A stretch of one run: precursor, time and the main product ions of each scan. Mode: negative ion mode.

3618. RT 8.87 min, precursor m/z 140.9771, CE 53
[50.162(53); 70.946(60); 72.762(66); 82.959(61); 87.770(68); 91.989(100); 106.700(65); 111.271(69)]

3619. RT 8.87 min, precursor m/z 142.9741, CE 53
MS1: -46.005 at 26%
[54.815(49); 62.583(48); 64.165(61); 91.552(62); 91.991(100); 129.176(59); 139.451(61)]

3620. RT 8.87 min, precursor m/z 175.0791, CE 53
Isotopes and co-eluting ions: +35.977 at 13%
[78.959(100); 88.009(24); 88.884(23); 122.981(24)]

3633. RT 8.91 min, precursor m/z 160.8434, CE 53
[85.922(1); 132.077(1); 153.161(1); 160.843(100)]

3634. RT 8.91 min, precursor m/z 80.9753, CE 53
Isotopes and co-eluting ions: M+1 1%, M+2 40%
[59.380(78); 70.278(82); 71.717(85); 73.581(100)]

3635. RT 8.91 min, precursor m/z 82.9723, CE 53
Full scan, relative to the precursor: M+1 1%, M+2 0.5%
[50.769(89); 51.212(71); 56.685(79); 69.923(79); 73.330(100); 73.747(90)]

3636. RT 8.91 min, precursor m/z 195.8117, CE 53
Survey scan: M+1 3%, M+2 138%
[91.993(3); 109.890(2); 120.139(2); 158.849(4); 160.843(100); 195.812(23)]

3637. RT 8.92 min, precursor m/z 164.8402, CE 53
[50.264(1); 53.616(1); 56.282(1); 66.673(1); 88.197(1); 91.991(3); 123.502(1); 164.838(100)]

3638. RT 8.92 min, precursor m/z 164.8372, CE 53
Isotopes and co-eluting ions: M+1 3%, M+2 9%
[54.514(1); 91.991(3); 155.460(2); 164.838(100)]

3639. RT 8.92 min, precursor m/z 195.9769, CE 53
[53.106(4); 53.720(4); 66.378(4); 66.400(4); 69.279(4); 69.304(4); 70.420(5); 83.453(4); 134.665(4); 144.940(5); 160.844(100)]

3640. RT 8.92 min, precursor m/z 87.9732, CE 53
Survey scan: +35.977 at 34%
[53.827(80); 56.093(100); 57.145(74); 65.912(81); 85.259(94)]

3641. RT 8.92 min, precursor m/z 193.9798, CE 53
[61.988(100); 91.991(59); 127.842(41); 134.884(50); 158.848(58)]

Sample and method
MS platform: Thermo Q Exactive Orbitrap
Sample: run type: blank
Title: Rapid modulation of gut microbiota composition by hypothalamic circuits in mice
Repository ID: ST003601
